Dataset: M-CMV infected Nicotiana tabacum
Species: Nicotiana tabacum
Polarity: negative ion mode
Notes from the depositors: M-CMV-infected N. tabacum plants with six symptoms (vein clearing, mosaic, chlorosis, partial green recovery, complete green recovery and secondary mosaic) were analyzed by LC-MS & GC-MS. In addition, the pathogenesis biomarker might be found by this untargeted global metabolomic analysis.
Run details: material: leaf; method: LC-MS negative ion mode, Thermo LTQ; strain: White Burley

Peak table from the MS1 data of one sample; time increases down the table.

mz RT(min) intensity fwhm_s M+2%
448.6 5.86 7.4e3 9 -
403.4 5.86 1.3e5 7 -
744.7 5.86 4.2e4 7 -
513.3 5.86 1.3e4 4 -
773.6 5.86 8.9e3 14 -
661.8 5.86 6.1e3 5 -
429.2 5.86 5.7e3 6 -
652.8 5.86 5.6e3 3 -
345.4 5.87 4.1e5 50 8
745.5 5.87 3.0e5 5 -
445.5 5.87 1.6e5 50 13
788.7 5.87 1.2e4 5 -
559.6 5.88 7.2e4 39 -
561.7 5.88 1.7e4 22 -
660.8 5.88 1.6e4 4 -
939.5 5.88 7.6e3 13 -
649.8 5.88 7.6e3 4 -
887.0 5.88 7.6e3 4 -
644.8 5.88 6.8e3 4 -
646.8 5.89 4.4e4 37 -
517.6 5.89 2.0e4 31 -
407.2 5.89 8.0e3 6 -
828.7 5.89 7.0e3 6 -
697.6 5.89 6.7e3 5 -
541.3 5.92 8.2e3 3 -
683.5 5.92 7.9e3 6 -
480.4 5.93 1.1e5 2 6
541.9 5.93 4.7e4 2 6
909.3 5.94 6.1e3 4 -
859.6 5.94 6.3e3 17 -
396.4 5.95 6.5e3 2 -
886.7 5.97 8.0e3 3 -
297.4 5.97 6.1e3 7 -
406.6 5.98 9.2e3 33 -
644.9 5.99 9.3e3 5 -
392.8 5.99 6.5e3 9 -
173.0 6.00 2.7e4 49 -
400.5 6.00 1.9e4 2 -
917.4 6.00 1.5e4 13 -
353.4 6.00 8.4e3 3 21
747.3 6.00 7.6e4 7 15
669.5 6.00 7.5e3 5 -
562.7 6.01 5.9e3 26 -
383.5 6.02 2.3e4 3 -
736.6 6.02 9.7e3 3 18
326.4 6.03 6.0e3 3 -
506.9 6.03 5.9e3 3 -
723.6 6.04 1.4e4 5 13
907.4 6.04 1.2e4 5 -
873.2 6.06 1.3e4 1 -
845.7 6.06 6.4e3 7 -
861.3 6.06 6.4e3 5 -
648.8 6.07 1.7e4 39 -
837.7 6.09 2.2e5 3 19
843.7 6.09 3.1e4 6 -
911.4 6.09 7.8e3 8 -
95.0 6.09 7.7e3 86 -
560.7 6.10 3.5e4 39 -
873.6 6.10 2.4e4 46 -
106.8 6.10 1.7e4 70 -
475.5 6.10 8.7e3 20 -
506.5 6.10 7.9e3 11 -
254.7 6.10 7.3e3 6 -
695.5 6.11 1.9e4 5 23
353.5 6.12 2.3e4 3 -
671.5 6.12 5.3e4 6 14
329.1 6.12 1.5e4 3 -
372.3 6.13 6.4e3 2 -
409.5 6.13 6.2e3 4 -
755.1 6.14 5.7e3 4 -
743.5 6.15 4.4e4 5 16
620.7 6.15 1.8e4 28 -
311.5 6.15 1.5e4 2 -
518.6 6.15 9.4e3 18 -
92.3 6.17 1.2e4 17 -
719.7 6.18 6.1e4 6 13
872.9 6.18 6.3e3 3 -
861.3 6.19 7.2e3 7 -
280.4 6.19 6.6e3 2 -
924.7 6.20 9.8e3 9 -
741.6 6.21 4.4e4 4 -
718.9 6.21 2.7e4 9 -
853.6 6.21 7.0e3 4 -
372.9 6.22 2.3e5 2 4
329.1 6.22 1.2e5 2 -
255.4 6.22 8.9e4 2 3
328.5 6.22 3.2e4 3 -
135.0 6.22 2.4e4 2 -
817.7 6.23 7.2e4 4 20
371.9 6.23 1.9e4 2 -
923.7 6.23 1.5e4 10 -
371.2 6.23 6.9e3 3 -
847.5 6.23 5.9e3 9 -
913.4 6.23 7.2e3 5 -
793.7 6.24 2.2e4 4 19
106.3 6.24 6.6e3 3 -
923.0 6.24 6.6e3 3 -
815.7 6.25 2.3e4 3 -
144.9 6.29 4.2e4 11 -
228.9 6.29 7.3e3 9 -
